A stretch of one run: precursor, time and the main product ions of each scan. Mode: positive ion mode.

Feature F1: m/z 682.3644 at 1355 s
# DOMINANT
581.2443; 637.3075
# MAJOR
525.1822
# TRACE
393.0876

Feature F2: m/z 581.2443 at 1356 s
# DOMINANT
525.1830; 581.2455
# MAJOR
393.0883; 337.0254; 469.1203; 526.1863
# MINOR
239.0483; 147.1178; 394.0916
# TRACE
295.1108; 470.1234; 338.0288

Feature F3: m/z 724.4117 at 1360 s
# DOMINANT
707.6327; 706.3657; 716.4428; 664.3557; 692.7376; 690.5424; 637.3578
# MAJOR
647.2169; 689.6268; 600.6694; 534.7666; 666.4757; 675.6152; 679.2950; 697.7027; 688.6766; 528.2690; 573.6201; 183.9698; 465.2551; 599.4554; 521.4651; 259.1495; 671.4673; 383.3615; 268.9941; 639.4290; 354.8004; 672.9005
# MINOR
617.1508; 622.6224; 638.0908; 714.6263; 644.8732; 444.2656; 364.3952

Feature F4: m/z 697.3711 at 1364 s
# DOMINANT
581.2438; 637.3060
# MINOR
525.1838; 659.2872; 398.2563; 161.9882; 510.5192; 364.1076; 356.0881; 310.1006; 397.0867; 276.1263
# TRACE
175.2178

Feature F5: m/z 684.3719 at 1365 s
# DOMINANT
639.3123; 583.2503
# MAJOR
582.2471
# MINOR
638.3087; 569.4006; 355.0722; 429.0904
# TRACE
341.0218; 527.1934; 359.0323

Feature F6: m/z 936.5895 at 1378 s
# DOMINANT
300.3698; 659.4611
# MAJOR
918.8241; 874.4479; 620.4897; 762.2581; 849.6265; 914.9835; 510.4713; 918.1027; 733.2891
# MINOR
482.1791; 797.6161; 610.7454; 842.0963; 852.2130; 263.3146; 699.4647; 716.8640; 517.1961; 298.9741; 741.7890; 901.6582; 738.5041; 725.4760; 783.7454; 687.5893; 433.2797; 900.7124; 881.4910; 645.9068; 656.2411; 734.7184; 851.3195; 577.4238; 892.6107

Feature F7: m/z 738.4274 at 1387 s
# DOMINANT
720.5350; 498.6561; 678.4860; 721.7430
# MAJOR
729.7282; 657.7257; 671.7415; 682.4563; 283.2761; 321.9528; 727.9124; 354.3290; 680.5922; 679.5172; 564.5198; 633.6116; 457.4133; 709.3575; 377.3179; 422.4218; 437.3600; 730.7911; 507.5792; 545.3522; 305.3356; 654.3375
# MINOR
560.6793; 578.4150; 693.6251; 511.5324; 712.5126; 425.4393; 571.4227; 637.0511; 689.6917; 585.5244

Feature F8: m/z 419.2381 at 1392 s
# DOMINANT
297.2126
# MAJOR
221.1546; 116.9896; 193.0936; 401.3035
# MINOR
363.1720; 219.1604
# TRACE
181.1343; 323.2641

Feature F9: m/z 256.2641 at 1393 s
# DOMINANT
238.2101
# MAJOR
200.1592; 224.2836; 199.1053; 172.2092
# MINOR
196.9114; 136.1275; 228.2104; 100.1357; 137.9927; 239.1109; 182.1431; 163.1894; 214.1310; 191.0558; 201.0480; 168.1210; 193.1101; 116.0828; 196.2165; 194.2429; 95.1115; 113.0381; 102.1109; 166.1404; 212.2336; 209.8564; 85.0181
# TRACE
97.1027; 84.0963; 169.0175; 143.1676; 147.1044; 107.0552; 124.1461; 209.1113

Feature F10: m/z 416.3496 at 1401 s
# DOMINANT
283.2540; 399.3741; 297.3632
# MAJOR
331.2337; 371.4191; 356.2360
# MINOR
381.2366; 388.4346; 358.2729; 380.3345; 335.2235; 372.3814; 265.1352; 360.3527; 135.0981; 204.1089; 357.1805; 397.3654; 339.3395; 209.1212; 342.2841; 256.1709; 262.2297; 105.0573; 295.2256; 355.1410; 346.1526; 247.0677; 170.0905; 284.0436; 377.0315; 288.2092; 127.8698; 196.1053
# TRACE
363.1362; 375.3800

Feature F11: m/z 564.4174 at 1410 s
# DOMINANT
480.3882
# MAJOR
508.4280; 481.4343
# MINOR
509.3980; 547.4623; 546.5099
# TRACE
424.1527

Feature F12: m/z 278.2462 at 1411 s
# DOMINANT
260.2266
# MAJOR
234.2352; 204.0945; 175.1772; 165.0749; 220.2580
# MINOR
205.0623; 221.2542; 152.0690; 227.2423; 222.1388; 123.1139; 217.1776; 147.9302; 250.2856; 207.0621

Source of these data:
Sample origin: Homo sapiens
Mass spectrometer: LTQ Orbitrap Velos
Preparation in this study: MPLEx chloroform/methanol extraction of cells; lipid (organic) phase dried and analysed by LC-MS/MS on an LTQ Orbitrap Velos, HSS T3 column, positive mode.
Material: primary lung fibroblasts
Treatment: mock infection (no virus)
Method: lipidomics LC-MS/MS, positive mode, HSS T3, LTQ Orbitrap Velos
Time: 36 h
Title: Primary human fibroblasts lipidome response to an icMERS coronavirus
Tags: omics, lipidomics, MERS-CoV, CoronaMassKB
